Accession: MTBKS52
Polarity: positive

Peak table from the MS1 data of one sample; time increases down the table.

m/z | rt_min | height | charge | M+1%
413.064 | 4.90 | 4.0e1 | 2 | 31
827.143 | 4.90 | 3.6e1 | - | -
195.064 | 4.90 | 2.3e1 | - | -
177.057 | 4.90 | 7.8e1 | - | -
649.089 | 4.90 | 3.2e1 | - | -
648.071 | 4.90 | 3.0e1 | - | -
786.200 | 4.90 | 2.7e1 | - | -
625.174 | 4.92 | 5.7e1 | - | -
578.161 | 4.92 | 3.2e1 | - | -
403.137 | 4.92 | 2.0e1 | - | -
875.211 | 4.92 | 1.9e1 | - | -
851.252 | 4.94 | 4.2e1 | - | -
141.961 | 4.94 | 3.6e1 | - | -
463.118 | 4.95 | 5.0e1 | - | -
607.166 | 4.95 | 2.6e1 | - | -
596.283 | 4.96 | 4.3e1 | - | -
389.146 | 4.96 | 3.7e1 | - | -
717.195 | 4.96 | 5.3e1 | - | -
207.067 | 4.97 | 8.0e1 | - | -
581.152 | 4.97 | 5.0e1 | - | -
319.049 | 4.97 | 1.9e1 | - | -
579.160 | 4.98 | 6.4e1 | - | -
401.160 | 4.98 | 4.6e1 | - | -
495.132 | 4.99 | 5.6e1 | - | -
331.153 | 4.99 | 2.9e1 | - | -
373.127 | 4.99 | 1.9e1 | - | -
546.119 | 5.03 | 2.4e1 | - | -
209.155 | 5.04 | 3.9e1 | - | -
565.144 | 5.04 | 3.7e1 | - | -
531.158 | 5.04 | 2.3e1 | - | -
438.106 | 5.05 | 6.9e1 | - | -
130.968 | 5.05 | 5.2e1 | - | -
510.235 | 5.05 | 4.5e1 | - | -
701.169 | 5.05 | 4.3e1 | - | -
661.177 | 5.06 | 6.3e1 | - | -
539.178 | 5.06 | 2.2e1 | - | -
331.081 | 5.07 | 4.8e1 | - | -
493.130 | 5.07 | 4.4e1 | - | -
341.132 | 5.07 | 3.0e1 | - | -
186.957 | 5.09 | 3.0e1 | - | -
509.128 | 5.11 | 7.2e1 | - | -
447.186 | 5.12 | 6.2e1 | - | -
378.238 | 5.12 | 2.0e1 | - | -
839.066 | 5.13 | 2.5e1 | - | -
358.269 | 5.14 | 2.8e1 | - | -
177.058 | 5.14 | 2.5e1 | - | -
787.207 | 5.15 | 8.0e1 | 1 | 39
191.143 | 5.15 | 3.5e1 | - | -
763.187 | 5.15 | 3.5e1 | - | -
393.200 | 5.16 | 4.9e1 | - | -
875.265 | 5.16 | 1.9e1 | - | -
186.961 | 5.17 | 2.7e1 | - | -
128.953 | 5.18 | 4.7e1 | - | -
775.230 | 5.18 | 2.6e1 | - | -
793.199 | 5.19 | 4.4e1 | - | -
607.171 | 5.20 | 4.4e1 | - | -
656.178 | 5.20 | 2.1e1 | - | -
799.169 | 5.21 | 8.6e1 | - | -
130.968 | 5.21 | 5.1e1 | - | -
601.178 | 5.21 | 3.9e1 | - | -
503.188 | 5.22 | 6.5e1 | - | -
433.113 | 5.22 | 5.1e1 | - | -
341.144 | 5.22 | 2.2e1 | - | -
357.132 | 5.23 | 5.3e1 | - | -
191.145 | 5.23 | 4.2e1 | - | -
371.199 | 5.23 | 2.6e1 | - | -
801.235 | 5.25 | 6.6e1 | - | -
401.154 | 5.25 | 5.1e1 | 1 | 38
186.954 | 5.25 | 2.0e1 | - | -
862.210 | 5.26 | 4.5e1 | - | -
105.034 | 5.26 | 3.8e1 | - | -
743.253 | 5.26 | 3.7e1 | - | -
123.043 | 5.26 | 2.8e1 | - | -
777.255 | 5.26 | 2.0e1 | - | -
891.192 | 5.27 | 7.9e1 | - | -
875.194 | 5.28 | 3.8e1 | - | -
857.167 | 5.28 | 3.5e1 | - | -
1351.315 | 5.29 | 5.5e1 | - | -
1241.408 | 5.30 | 3.3e1 | - | -
713.250 | 5.30 | 2.6e1 | - | -
843.174 | 5.30 | 1.9e1 | - | -
1531.311 | 5.31 | 6.1e1 | - | -
494.902 | 5.31 | 4.7e1 | - | -
1009.229 | 5.31 | 3.2e1 | - | -
1041.192 | 5.31 | 3.1e1 | - | -
1499.382 | 5.31 | 2.9e1 | - | -
354.088 | 5.32 | 6.8e1 | - | -
592.057 | 5.32 | 6.3e1 | 1 | 39
757.192 | 5.32 | 5.8e1 | - | -
525.128 | 5.32 | 5.5e1 | - | -
493.662 | 5.32 | 3.9e1 | - | -
311.149 | 5.32 | 2.8e1 | - | -
330.074 | 5.32 | 2.5e1 | - | -
758.213 | 5.32 | 2.1e1 | - | -
1018.249 | 5.32 | 2.0e1 | - | -
588.080 | 5.33 | 7.9e1 | - | -
955.248 | 5.33 | 6.7e1 | - | -
509.129 | 5.33 | 2.7e1 | - | -
636.051 | 5.33 | 2.2e1 | - | -
565.159 | 5.34 | 3.4e1 | - | -
633.082 | 5.34 | 2.5e1 | - | -
983.256 | 5.34 | 2.4e1 | - | -
507.115 | 5.34 | 4.7e1 | - | -
469.044 | 5.34 | 4.6e1 | - | -
211.093 | 5.34 | 2.0e1 | - | -
764.388 | 5.35 | 4.7e1 | - | -
565.168 | 5.35 | 3.2e1 | - | -
845.214 | 5.36 | 8.2e1 | - | -
137.098 | 5.37 | 4.2e1 | - | -
799.157 | 5.37 | 3.1e1 | - | -
149.135 | 5.37 | 3.0e1 | - | -
431.165 | 5.37 | 2.1e1 | - | -
195.140 | 5.38 | 4.6e1 | - | -
520.230 | 5.40 | 5.1e1 | - | -
128.955 | 5.40 | 4.3e1 | - | -
837.250 | 5.40 | 2.4e1 | - | -
835.266 | 5.41 | 7.0e1 | - | -
836.259 | 5.42 | 2.8e1 | - | -
141.964 | 5.43 | 2.9e1 | - | -
667.187 | 5.45 | 2.5e1 | - | -
111.984 | 5.46 | 2.2e1 | - | -
771.227 | 5.47 | 5.2e1 | - | -
520.240 | 5.47 | 3.2e1 | - | -
491.120 | 5.49 | 5.1e1 | 1 | 42
741.213 | 5.49 | 4.1e1 | - | -
186.958 | 5.49 | 3.6e1 | - | -
743.257 | 5.49 | 2.4e1 | - | -
392.254 | 5.50 | 4.5e1 | - | -
845.226 | 5.50 | 2.8e1 | - | -
509.143 | 5.51 | 2.8e1 | - | -
771.210 | 5.53 | 6.1e1 | - | -
963.278 | 5.53 | 5.0e1 | - | -
672.206 | 5.53 | 2.8e1 | - | -
711.193 | 5.54 | 6.3e1 | 1 | 50
747.210 | 5.54 | 3.4e1 | - | -
714.207 | 5.55 | 5.3e1 | - | -
491.126 | 5.55 | 5.1e1 | - | -
514.145 | 5.55 | 4.3e1 | - | -
790.152 | 5.55 | 3.1e1 | - | -
969.411 | 5.55 | 2.9e1 | - | -
641.199 | 5.55 | 2.7e1 | - | -
141.961 | 5.56 | 4.6e1 | - | -
823.225 | 5.56 | 2.1e1 | - | -
595.293 | 5.58 | 7.1e1 | - | -
715.188 | 5.58 | 6.9e1 | 1 | 42
835.260 | 5.58 | 6.1e1 | - | -
557.169 | 5.58 | 5.5e1 | 1 | 44
636.292 | 5.58 | 2.5e1 | - | -
823.239 | 5.58 | 2.0e1 | - | -
433.241 | 5.59 | 6.9e1 | - | -
823.069 | 5.59 | 1.9e1 | - | -
141.959 | 5.61 | 3.2e1 | - | -
401.160 | 5.62 | 3.4e1 | - | -
741.226 | 5.63 | 6.7e1 | - | -
186.961 | 5.64 | 3.9e1 | - | -
720.218 | 5.65 | 8.1e1 | - | -
563.287 | 5.65 | 2.6e1 | - | -
599.308 | 5.66 | 6.8e1 | - | -
766.305 | 5.67 | 2.2e1 | - | -
743.251 | 5.68 | 5.7e1 | - | -
429.115 | 5.69 | 2.6e1 | - | -
589.154 | 5.71 | 2.3e1 | - | -
659.159 | 5.72 | 8.5e1 | - | -
568.181 | 5.72 | 3.5e1 | - | -
859.195 | 5.72 | 3.3e1 | - | -
671.191 | 5.72 | 3.1e1 | - | -
741.209 | 5.72 | 3.8e1 | - | -
112.016 | 5.72 | 2.1e1 | - | -
711.198 | 5.73 | 6.3e1 | 1 | 44
579.135 | 5.74 | 8.2e1 | - | -
186.958 | 5.76 | 3.0e1 | - | -
461.196 | 5.77 | 3.5e1 | - | -
253.142 | 5.78 | 1.9e1 | - | -
213.150 | 5.78 | 8.4e1 | - | -
493.132 | 5.79 | 3.5e1 | - | -
330.071 | 5.80 | 3.2e1 | - | -
271.189 | 5.81 | 2.0e1 | - | -
1310.042 | 5.84 | 4.9e1 | - | -
759.216 | 5.86 | 6.2e1 | - | -
1124.894 | 5.87 | 2.6e1 | - | -
113.965 | 5.88 | 6.6e1 | - | -
171.149 | 5.89 | 2.2e1 | - | -
130.965 | 5.90 | 5.1e1 | - | -
775.194 | 5.91 | 4.1e1 | - | -
832.251 | 5.92 | 3.0e1 | - | -
515.251 | 5.92 | 2.1e1 | - | -
139.039 | 5.93 | 6.3e1 | - | -
237.958 | 5.94 | 5.2e1 | - | -
121.031 | 5.94 | 3.8e1 | - | -
233.985 | 5.94 | 2.8e1 | - | -
1123.108 | 5.94 | 5.5e1 | - | -
329.988 | 5.94 | 3.4e1 | - | -
527.155 | 5.94 | 3.3e1 | - | -
689.205 | 5.95 | 5.4e1 | 1 | 36
341.138 | 5.95 | 3.7e1 | - | -
358.140 | 5.95 | 3.6e1 | - | -
717.196 | 5.95 | 2.9e1 | - | -
1469.715 | 5.97 | 5.3e1 | - | -
659.192 | 5.97 | 2.3e1 | - | -
1309.957 | 5.98 | 2.7e1 | - | -
1467.253 | 5.98 | 2.6e1 | - | -
745.200 | 5.99 | 4.1e1 | - | -
141.959 | 5.99 | 3.6e1 | - | -
687.189 | 6.00 | 3.8e1 | - | -
741.209 | 6.01 | 3.0e1 | 1 | 70
469.116 | 6.05 | 8.1e1 | - | -
112.016 | 6.05 | 2.4e1 | - | -
631.167 | 6.07 | 6.3e1 | - | -
807.338 | 6.07 | 3.1e1 | - | -
110.019 | 6.07 | 2.1e1 | - | -
827.265 | 6.10 | 4.8e1 | 1 | 63
681.191 | 6.10 | 2.1e1 | - | -
761.207 | 6.11 | 2.6e1 | - | -
128.953 | 6.11 | 5.7e1 | - | -
711.183 | 6.11 | 3.8e1 | - | -
515.119 | 6.11 | 2.6e1 | - | -
527.154 | 6.12 | 3.2e1 | - | -
353.086 | 6.12 | 2.7e1 | - | -
111.987 | 6.12 | 2.4e1 | - | -
671.202 | 6.13 | 4.6e1 | - | -
331.080 | 6.13 | 4.6e1 | - | -
629.139 | 6.13 | 3.6e1 | - | -
829.282 | 6.13 | 3.5e1 | - | -
761.194 | 6.15 | 2.4e1 | - | -
393.087 | 6.16 | 2.1e1 | - | -
797.259 | 6.17 | 2.7e1 | - | -
110.019 | 6.19 | 1.9e1 | - | -
823.344 | 6.22 | 5.9e1 | 1 | 69
342.310 | 6.22 | 3.9e1 | - | -
661.270 | 6.23 | 2.1e1 | - | -
557.167 | 6.24 | 7.5e1 | 1 | 38
823.334 | 6.24 | 6.2e1 | 1 | 66
186.959 | 6.25 | 3.7e1 | - | -
801.217 | 6.25 | 3.6e1 | 1 | 48
659.192 | 6.26 | 2.9e1 | - | -
509.140 | 6.29 | 2.8e1 | - | -
430.133 | 6.31 | 7.2e1 | - | -
481.318 | 6.31 | 6.6e1 | - | -
683.360 | 6.31 | 4.1e1 | - | -
714.289 | 6.31 | 3.8e1 | - | -
331.086 | 6.31 | 3.1e1 | - | -
287.054 | 6.32 | 3.3e1 | - | -
283.246 | 6.32 | 2.5e1 | - | -
509.148 | 6.32 | 2.0e1 | - | -
399.197 | 6.32 | 8.6e1 | - | -
481.312 | 6.32 | 7.4e1 | 1 | 33
179.145 | 6.33 | 4.3e1 | - | -
257.232 | 6.33 | 3.0e1 | - | -
613.165 | 6.35 | 4.4e1 | - | -
186.957 | 6.35 | 3.1e1 | - | -
683.369 | 6.35 | 2.5e1 | 1 | 69
447.219 | 6.37 | 7.4e1 | - | -
669.180 | 6.38 | 6.4e1 | - | -
478.150 | 6.38 | 3.1e1 | - | -
1579.460 | 6.40 | 8.3e1 | 1 | 74
810.279 | 6.40 | 5.5e1 | - | -
281.226 | 6.40 | 3.4e1 | - | -
605.289 | 6.40 | 3.3e1 | - | -
743.211 | 6.40 | 1.9e1 | - | -
824.299 | 6.41 | 8.5e1 | 1 | 34
778.233 | 6.41 | 5.7e1 | - | -
556.159 | 6.41 | 5.6e1 | - | -
255.215 | 6.41 | 4.1e1 | - | -
833.168 | 6.41 | 2.8e1 | - | -
832.152 | 6.42 | 3.4e1 | - | -
760.225 | 6.42 | 2.4e1 | - | -
807.698 | 6.42 | 2.1e1 | 1 | 62
111.988 | 6.42 | 2.1e1 | - | -
833.189 | 6.43 | 1.9e1 | - | -
141.960 | 6.44 | 4.2e1 | - | -
177.056 | 6.45 | 3.3e1 | - | -
419.099 | 6.48 | 7.0e1 | - | -
730.223 | 6.48 | 3.5e1 | 1 | 34
115.964 | 6.48 | 2.1e1 | - | -
419.094 | 6.49 | 6.6e1 | - | -
186.960 | 6.53 | 4.7e1 | - | -
405.123 | 6.53 | 4.1e1 | - | -
128.951 | 6.54 | 4.9e1 | - | -
169.980 | 6.54 | 1.9e1 | - | -
141.962 | 6.57 | 4.1e1 | - | -
549.308 | 6.60 | 6.2e1 | - | -
113.964 | 6.60 | 5.7e1 | - | -
729.371 | 6.60 | 3.4e1 | - | -
567.308 | 6.61 | 3.2e1 | - | -
301.254 | 6.61 | 2.7e1 | - | -
550.301 | 6.61 | 2.4e1 | - | -
315.235 | 6.62 | 4.1e1 | - | -
800.292 | 6.62 | 3.1e1 | - | -
801.302 | 6.63 | 2.6e1 | - | -
535.292 | 6.65 | 2.0e1 | - | -
115.966 | 6.70 | 2.0e1 | - | -
186.957 | 6.71 | 3.5e1 | - | -
130.968 | 6.74 | 6.5e1 | - | -
557.163 | 6.74 | 2.0e1 | 1 | 30
169.980 | 6.74 | 1.9e1 | - | -
186.960 | 6.80 | 4.3e1 | - | -
111.985 | 6.82 | 2.2e1 | - | -
113.965 | 6.86 | 7.1e1 | - | -
169.978 | 6.88 | 2.1e1 | - | -
599.179 | 6.90 | 3.0e1 | - | -
110.019 | 6.92 | 2.1e1 | - | -
599.304 | 6.98 | 6.9e1 | - | -
186.959 | 7.00 | 4.4e1 | - | -
557.168 | 7.01 | 5.2e1 | 1 | 42
112.016 | 7.04 | 3.3e1 | - | -
599.312 | 7.05 | 4.6e1 | - | -
154.995 | 7.07 | 2.2e1 | - | -
111.988 | 7.08 | 2.1e1 | - | -
714.075 | 7.09 | 4.0e1 | 1 | 56
429.995 | 7.09 | 2.6e1 | - | -
115.969 | 7.09 | 1.9e1 | - | -
330.075 | 7.10 | 3.8e1 | - | -
307.089 | 7.14 | 4.9e1 | - | -
301.071 | 7.14 | 4.3e1 | - | -
681.420 | 7.14 | 4.2e1 | - | -
621.439 | 7.14 | 3.3e1 | - | -
487.340 | 7.14 | 3.0e1 | 1 | 37
330.070 | 7.14 | 2.4e1 | - | -
149.134 | 7.15 | 8.0e1 | - | -
385.155 | 7.15 | 8.0e1 | - | -
257.191 | 7.15 | 5.8e1 | - | -
177.128 | 7.15 | 4.9e1 | - | -
367.187 | 7.15 | 4.4e1 | - | -
235.173 | 7.15 | 4.2e1 | - | -
387.150 | 7.15 | 3.8e1 | - | -
603.432 | 7.15 | 3.6e1 | - | -
709.381 | 7.15 | 3.4e1 | - | -
708.376 | 7.15 | 3.1e1 | - | -
716.369 | 7.15 | 2.9e1 | - | -
265.218 | 7.15 | 2.0e1 | - | -
135.120 | 7.15 | 2.3e1 | - | -
692.365 | 7.15 | 2.2e1 | - | -
594.283 | 7.15 | 2.0e1 | - | -
311.224 | 7.16 | 3.6e1 | - | -
133.101 | 7.16 | 3.4e1 | - | -
346.258 | 7.16 | 2.5e1 | - | -
717.374 | 7.16 | 2.3e1 | - | -
424.152 | 7.16 | 2.0e1 | - | -
374.288 | 7.18 | 6.5e1 | - | -
159.118 | 7.18 | 3.7e1 | - | -
167.145 | 7.18 | 2.6e1 | - | -
557.169 | 7.19 | 4.8e1 | - | -
267.068 | 7.20 | 3.3e1 | - | -
497.146 | 7.21 | 8.3e1 | 1 | 32
385.150 | 7.21 | 5.4e1 | - | -
661.289 | 7.22 | 3.6e1 | - | -
115.968 | 7.25 | 2.1e1 | - | -
331.084 | 7.26 | 4.4e1 | - | -
497.146 | 7.27 | 7.0e1 | - | -
659.148 | 7.27 | 2.2e1 | - | -
110.018 | 7.30 | 2.1e1 | - | -
128.953 | 7.32 | 5.7e1 | - | -
331.089 | 7.34 | 2.4e1 | - | -
549.143 | 7.37 | 2.0e1 | - | -
111.983 | 7.38 | 2.6e1 | - | -
115.966 | 7.42 | 1.9e1 | - | -
169.979 | 7.42 | 2.1e1 | - | -
139.991 | 7.44 | 2.1e1 | - | -
401.172 | 7.45 | 3.3e1 | - | -
141.962 | 7.46 | 4.5e1 | - | -
186.961 | 7.46 | 4.3e1 | - | -
186.958 | 7.47 | 4.2e1 | - | -
128.951 | 7.48 | 4.6e1 | - | -
323.088 | 7.51 | 4.4e1 | - | -
165.129 | 7.52 | 5.2e1 | - | -
147.117 | 7.52 | 4.8e1 | - | -
154.990 | 7.52 | 1.9e1 | - | -
366.150 | 7.56 | 8.5e1 | - | -
719.410 | 7.56 | 8.2e1 | - | -
362.290 | 7.56 | 4.6e1 | - | -
135.121 | 7.56 | 3.1e1 | - | -
699.423 | 7.56 | 2.6e1 | - | -
508.372 | 7.56 | 2.4e1 | - | -
213.149 | 7.57 | 6.1e1 | - | -
376.310 | 7.57 | 5.2e1 | - | -
613.301 | 7.57 | 4.4e1 | - | -
685.462 | 7.57 | 4.1e1 | - | -
596.302 | 7.57 | 2.3e1 | - | -
177.129 | 7.58 | 6.0e1 | - | -
159.119 | 7.58 | 5.5e1 | - | -
684.461 | 7.58 | 4.7e1 | - | -
367.153 | 7.58 | 3.5e1 | - | -
348.273 | 7.58 | 3.2e1 | - | -
267.066 | 7.59 | 3.9e1 | - | -
141.962 | 7.59 | 3.2e1 | - | -
696.382 | 7.59 | 2.2e1 | - | -
115.967 | 7.59 | 1.9e1 | - | -
211.134 | 7.59 | 1.9e1 | - | -
387.171 | 7.59 | 7.4e1 | - | -
612.298 | 7.59 | 6.4e1 | - | -
323.080 | 7.59 | 2.6e1 | - | -
171.105 | 7.59 | 2.2e1 | - | -
426.175 | 7.59 | 2.0e1 | - | -
147.121 | 7.60 | 3.8e1 | - | -
389.161 | 7.60 | 3.2e1 | - | -
259.207 | 7.61 | 2.5e1 | - | -
367.157 | 7.62 | 2.9e1 | - | -
196.143 | 7.63 | 3.8e1 | - | -
386.171 | 7.63 | 2.8e1 | - | -
278.220 | 7.66 | 4.5e1 | - | -
